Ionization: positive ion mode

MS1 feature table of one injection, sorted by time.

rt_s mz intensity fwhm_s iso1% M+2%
54 130.965 1.4e1 5 - -
56 161.093 5.6e1 4 - -
56 204.091 1.8e1 7 - -
56 725.198 5.7e1 3 - -
56 475.175 5.5e1 3 - -
56 527.149 5.0e1 3 - -
56 115.039 3.9e1 3 - -
56 1027.364 3.9e1 2 - -
57 696.217 6.4e1 2 44 -
57 836.139 4.9e1 3 - -
57 1080.268 4.3e1 3 - -
57 370.084 2.6e1 3 - -
57 526.167 2.5e1 2 - -
57 503.200 2.3e1 5 - -
57 101.023 1.6e1 4 - -
57 264.027 4.8e1 6 - -
57 136.064 4.7e1 3 - -
57 134.045 4.4e1 4 - -
57 294.008 2.5e1 3 - -
57 721.065 2.0e1 2 - -
57 486.033 2.0e1 5 - -
58 776.114 4.1e1 3 - -
58 1139.241 3.2e1 2 - -
58 838.134 2.0e1 2 - -
58 1201.241 2.8e1 5 - -
59 494.006 2.2e1 6 - -
59 495.014 4.7e1 6 - -
59 322.969 3.1e1 3 - -
59 362.998 2.7e1 3 - -
60 210.942 2.2e1 4 - -
60 368.014 1.5e1 5 - -
62 141.960 2.1e1 9 - -
62 102.090 1.3e1 5 - -
63 127.039 2.3e1 5 - -
63 369.007 1.1e1 7 - -
63 143.033 1.1e1 4 - -
64 348.072 2.7e1 6 - -
64 145.049 1.5e1 4 - -
64 152.055 8.0e0 6 - -
65 185.011 2.9e1 7 - -
65 393.990 2.4e1 8 - -
65 138.053 1.9e1 3 - -
65 264.022 2.5e1 8 - -
66 277.036 4.8e1 3 - -
66 322.971 3.6e1 4 - -
66 337.096 8.1e0 4 - -
66 497.003 8.1e0 2 - -
67 321.962 3.1e1 6 - -
67 394.983 1.6e1 4 - -
67 189.033 1.5e1 5 - -
67 102.094 1.3e1 5 - -
67 138.058 2.2e1 4 - -
69 143.034 1.9e1 4 - -
70 276.119 4.5e1 7 - -
70 114.974 1.1e1 7 - -
71 147.076 2.4e1 5 - -
71 185.006 1.1e1 4 - -
71 130.967 1.8e1 7 - -
72 143.960 9.1e0 5 - -
73 116.066 9.3e0 3 - -
73 134.047 8.1e0 4 - -
74 277.108 2.4e1 5 - -
75 101.027 1.1e1 8 - -
75 115.962 8.1e0 5 - -
75 158.963 3.3e1 7 - -
75 107.949 8.1e0 4 - -
76 152.056 4.1e1 3 - -
76 260.973 8.1e0 7 - -
77 133.057 1.8e1 4 - -
77 127.038 1.6e1 8 - -
77 173.961 7.2e0 3 - -
78 145.968 2.0e1 2 - -
78 259.971 1.2e1 5 - -
78 217.949 1.1e1 4 - -
78 111.029 9.4e0 4 - -
78 146.094 6.1e1 2 - -
78 136.061 5.0e1 4 - -
78 485.122 2.8e1 3 - -
78 130.050 2.2e1 10 - -
78 115.039 2.0e1 8 - -
79 364.064 5.7e1 5 - -
79 124.038 2.3e1 3 - -
79 130.969 2.0e1 3 - -
79 247.039 1.6e1 7 - -
80 143.959 1.6e1 6 - -
81 141.013 1.3e1 3 - -
81 125.026 1.1e1 2 - -
82 169.014 5.5e1 3 - -
82 242.992 4.6e1 4 - -
82 116.073 7.1e0 5 - -
82 148.055 1.3e1 5 - -
83 113.965 2.4e1 17 - -
83 148.062 1.5e1 5 - -
84 285.965 2.1e1 3 - -
84 469.958 1.3e1 4 - -
84 102.095 1.2e1 4 - -
84 143.963 9.1e0 6 - -
85 145.015 1.2e1 7 - -
85 104.054 3.2e1 4 - -
85 152.056 1.6e1 3 - -
85 465.958 1.2e1 6 - -
86 467.982 1.0e1 3 - -
86 102.056 9.7e0 3 - -
86 118.091 9.1e0 7 - -
87 114.970 1.0e1 6 - -
87 130.969 2.1e1 7 - -
87 189.041 1.7e1 4 - -
87 117.933 1.3e1 2 - -
88 158.961 3.1e1 11 - -
88 222.059 4.6e1 4 - -
89 143.033 5.5e1 4 - -
89 125.022 5.0e1 3 - -
89 123.007 3.0e1 4 - -
89 338.096 5.8e1 3 - -
89 130.048 3.2e1 4 - -
89 115.037 1.3e1 5 - -
90 175.023 4.4e1 4 - -
90 189.121 3.7e1 2 - -
90 263.957 3.4e1 5 - -
90 673.187 2.0e1 4 - -
90 147.028 5.0e1 3 - -
90 348.072 4.4e1 5 - -
90 215.017 3.9e1 3 - -
90 287.979 2.8e1 5 - -
91 201.956 3.3e1 7 - -
91 175.113 2.0e1 4 - -
91 229.155 4.2e1 4 - -
92 188.091 2.5e1 4 - -
92 116.072 9.1e0 2 - -
92 166.076 1.9e1 4 - -
93 112.958 8.1e0 6 - -
93 349.069 8.0e0 5 - -
94 104.110 1.1e1 6 - -
94 186.952 1.0e1 5 - -
94 130.047 3.1e1 6 - -
95 130.965 2.7e1 5 - -
95 256.131 1.6e1 5 - -
95 117.940 8.1e0 3 - -
95 130.050 5.2e1 5 - -
95 170.080 2.0e1 3 - -
95 169.015 1.0e1 4 - -
96 337.089 1.1e1 4 - -
97 113.965 3.4e1 18 - -
97 256.968 1.6e1 4 - -
98 228.964 3.3e1 4 - -
98 135.944 7.1e0 6 - -
99 155.007 7.5e0 4 - -
99 166.061 2.3e1 2 - -
100 130.968 2.9e1 17 - -
103 166.059 3.2e1 3 - -
103 155.000 9.7e0 4 - -
104 322.592 1.8e1 4 - -
104 127.043 1.2e1 6 - -
104 135.944 9.1e0 5 - -
105 117.937 1.8e1 10 - -
106 145.929 1.8e1 8 - -
106 114.973 1.0e1 3 - -
106 313.568 8.1e0 4 - -
107 148.060 8.1e0 8 - -
107 158.002 9.1e0 3 - -
108 114.973 1.0e1 3 - -
108 107.953 7.1e0 3 - -
109 643.180 3.5e1 3 - -
109 514.127 2.5e1 3 - -
109 102.091 1.4e1 7 - -
109 568.141 8.7e0 3 - -
110 143.959 1.1e1 3 - -
111 141.960 6.2e1 24 - -
111 387.975 1.1e1 5 - -
111 158.963 5.7e1 22 - -
112 229.151 4.8e1 3 - -
112 409.083 1.5e1 4 - -
112 115.966 7.1e0 3 - -
112 409.076 1.8e1 5 - -
112 472.044 8.1e0 4 - -
113 119.048 5.3e1 2 - -
113 166.063 5.0e1 4 - -
113 130.051 3.5e1 5 - -
113 666.077 2.9e1 5 - -
113 594.166 1.3e1 4 - -
113 189.952 4.2e1 3 - -
113 538.119 2.3e1 5 - -
114 217.953 2.5e1 3 - -
114 241.153 3.2e1 8 - -
114 102.091 1.4e1 6 - -
115 113.966 4.6e1 11 - -
115 279.103 8.1e0 3 - -
115 170.044 2.9e1 3 - -
116 139.024 1.0e1 3 - -
117 158.960 4.6e1 12 - -
117 145.935 1.4e1 9 - -
118 636.077 1.6e1 5 - -
118 252.073 1.0e1 3 - -
119 121.064 1.3e1 3 - -
119 247.135 2.4e1 3 - -
120 128.954 3.6e1 13 - -
120 241.154 2.0e1 8 - -
120 112.963 1.0e1 4 - -
121 155.003 1.4e1 10 - -
121 114.973 1.3e1 3 - -
121 116.071 3.1e1 6 - -
121 702.130 1.7e1 3 - -
122 133.107 6.2e1 4 - -
122 134.107 1.1e1 3 - -
122 158.006 9.1e0 4 - -
123 370.175 1.1e1 3 - -
126 113.964 5.6e1 12 - -
126 186.955 1.8e1 4 - -
126 139.026 8.0e0 6 - -
127 117.931 8.1e0 5 - -
127 334.161 5.1e1 3 - -
129 203.136 1.4e1 3 - -
130 117.938 1.2e1 5 - -
130 158.004 1.3e1 10 - -
131 202.952 8.1e0 7 - -
131 130.966 3.8e1 15 - -
131 145.046 8.1e0 5 - -
132 182.965 9.1e0 11 - -
132 568.140 5.7e1 4 - -
133 130.970 3.5e1 10 - -
133 304.160 9.5e0 3 - -
133 236.942 9.1e0 4 - -
133 110.019 7.1e0 4 - -
134 102.094 1.5e1 15 - -
134 130.011 9.1e0 3 - -
135 186.963 1.7e1 4 - -
136 203.142 3.3e1 2 - -
136 111.019 1.6e1 16 - -
136 114.970 1.5e1 3 - -
136 112.960 1.0e1 5 - -
136 117.934 1.0e1 7 - -
139 139.032 9.1e0 6 - -
141 115.963 8.1e0 10 - -
141 102.092 1.7e1 14 - -
143 141.960 5.3e1 41 - -
143 271.079 2.1e1 6 - -
144 179.054 1.6e1 4 - -
144 143.963 9.1e0 6 - -
144 215.147 9.1e0 3 - -
144 459.194 9.1e0 5 - -
145 111.976 8.7e0 5 - -
145 128.953 3.9e1 11 - -
145 305.125 2.4e1 3 - -
145 158.003 1.6e1 6 - -
145 130.009 7.1e0 9 - -
147 169.052 2.9e1 3 - -
147 159.965 1.2e1 7 - -
149 158.007 2.0e1 4 - -
149 115.963 8.1e0 3 - -
150 111.016 1.7e1 4 - -
150 171.151 7.1e0 4 - -
152 115.967 1.3e1 3 - -
153 149.061 4.5e1 3 - -
153 103.055 3.7e1 3 - -
153 107.050 3.3e1 3 - -
154 154.995 1.4e1 4 - -
155 137.060 3.1e1 4 - -
155 117.938 1.1e1 4 - -
156 115.965 9.1e0 8 - -
156 185.126 7.3e0 6 - -
157 130.007 8.1e0 5 - -
159 130.967 4.7e1 35 - -
159 139.022 8.7e0 10 - -
160 281.150 6.1e1 3 - -
161 112.962 1.2e1 14 - -
162 111.022 1.7e1 6 - -
163 308.093 5.4e1 3 - -
163 422.152 2.4e1 6 - -
163 202.107 2.3e1 3 - -
163 115.972 1.1e1 5 - -
164 290.170 1.0e1 5 - -
164 158.000 1.1e1 6 - -
166 110.018 1.1e1 3 - -
166 113.965 6.0e1 52 - -
166 156.972 8.1e0 5 - -
168 111.021 2.3e1 4 - -
168 102.094 2.2e1 9 - -
168 114.973 1.5e1 4 - -
168 145.932 1.6e1 5 - -
168 112.960 1.1e1 3 - -
172 203.143 4.7e1 3 - -
172 199.060 9.7e0 3 - -
174 128.953 4.5e1 81 4 -
174 110.016 1.0e1 12 - -
175 171.987 7.1e0 7 - -
176 135.101 1.8e1 3 - -
176 102.093 1.8e1 16 - -
176 114.971 1.4e1 9 - -
177 319.146 3.6e1 4 - -
177 112.016 1.1e1 21 - -
178 130.969 4.7e1 39 - -
179 141.959 5.3e1 28 - -
179 186.955 2.9e1 6 - -
179 143.954 9.1e0 6 - -
180 145.935 1.5e1 6 - -
181 157.999 1.4e1 3 - -
182 169.981 1.2e1 5 - -
183 158.005 1.6e1 7 - -
183 112.961 1.0e1 7 - -
184 112.020 1.0e1 4 - -
185 197.996 2.0e1 2 - -
185 115.967 1.4e1 5 - -
186 229.157 3.5e1 5 - -
186 111.020 2.8e1 18 - -
188 229.153 4.3e1 4 - -
188 186.961 2.8e1 8 - -
188 117.940 1.1e1 4 - -
188 159.963 9.5e0 9 - -
189 130.966 5.6e1 6 - -
189 100.510 1.3e1 7 - -
191 130.061 1.1e1 3 - -
192 146.060 3.1e1 3 - -
192 192.068 2.9e1 3 - -
192 221.091 9.1e0 2 - -
194 743.201 9.1e0 4 - -
195 237.125 2.0e1 3 - -
196 169.976 1.0e1 5 - -
196 158.003 2.1e1 14 - -
196 100.506 7.1e0 5 - -
197 141.960 5.3e1 23 - -
198 338.086 2.2e1 3 - -
198 115.964 1.3e1 5 - -
199 111.022 1.9e1 6 - -
200 159.973 1.0e1 4 - -
201 186.961 3.2e1 7 - -
201 100.510 1.2e1 5 - -
202 581.159 1.9e1 5 - -
202 102.094 1.4e1 3 - -
202 110.018 1.2e1 6 - -
204 599.159 3.3e1 4 - -
206 112.018 1.4e1 3 - -
207 158.006 1.6e1 4 - -
207 102.014 7.1e0 3 - -
209 115.970 9.0e0 9 - -
210 114.971 1.7e1 4 - -
210 374.225 1.6e1 5 - -
211 433.228 7.1e0 3 - -
213 743.203 2.2e1 4 - -
213 102.090 2.0e1 10 - -
213 127.075 1.6e1 3 - -
213 100.510 8.1e0 3 - -
213 143.959 7.1e0 4 - -
214 130.966 4.4e1 11 - -
214 279.137 4.1e1 2 - -
214 439.194 1.6e1 4 - -
214 130.005 1.2e1 5 - -
214 112.016 1.3e1 11 - -
215 112.958 1.1e1 4 - -
215 115.962 1.0e1 6 - -
215 182.972 1.0e1 3 - -
216 1214.211 5.5e1 3 87 -
216 634.063 4.3e1 3 - -
216 680.071 2.4e1 4 - -
216 318.026 1.3e1 3 - -
217 607.610 5.8e1 3 - -
217 603.127 3.5e1 3 - -
217 609.100 2.8e1 3 - -
217 338.551 1.8e1 4 - -
217 613.143 6.4e1 4 - -
217 436.173 1.9e1 3 30 -
219 177.057 5.3e1 4 - -
219 130.970 3.5e1 3 - -
220 191.146 2.1e1 3 - -
220 100.507 1.0e1 3 - -
221 141.960 4.8e1 32 - -
221 117.963 8.1e0 3 - -
222 111.021 3.1e1 7 - -
222 171.992 8.1e0 5 - -
222 186.954 3.1e1 5 - -
222 115.964 1.2e1 4 - -
223 113.965 5.5e1 41 - -
223 243.055 1.5e1 3 - -
223 102.092 1.5e1 3 - -
223 182.980 9.1e0 3 - -
223 743.204 2.4e1 3 - -
223 436.165 1.6e1 2 - -
225 111.982 1.8e1 8 - -
225 158.000 1.2e1 6 - -
226 112.964 1.0e1 4 - -
227 596.170 4.6e1 3 - -
227 743.192 2.5e1 3 - -
227 100.511 9.0e0 9 - -
227 744.213 8.5e0 7 - -
227 155.007 9.6e0 5 - -
228 680.080 5.5e1 6 - -
228 681.076 5.8e1 3 - -
228 597.150 3.2e1 6 - -
229 564.150 3.5e1 5 - -
229 683.053 9.0e0 4 - -
229 130.010 9.1e0 3 - -
230 727.216 3.0e1 3 - -
231 607.601 3.4e1 5 - -
231 583.890 1.6e1 5 - -
231 110.016 9.1e0 9 - -
231 1215.210 3.8e1 5 - -
231 338.551 3.7e1 6 - -
231 595.144 2.7e1 4 - -
231 409.190 2.4e1 4 - -
231 461.112 1.6e1 2 - -
231 610.093 1.6e1 6 - -
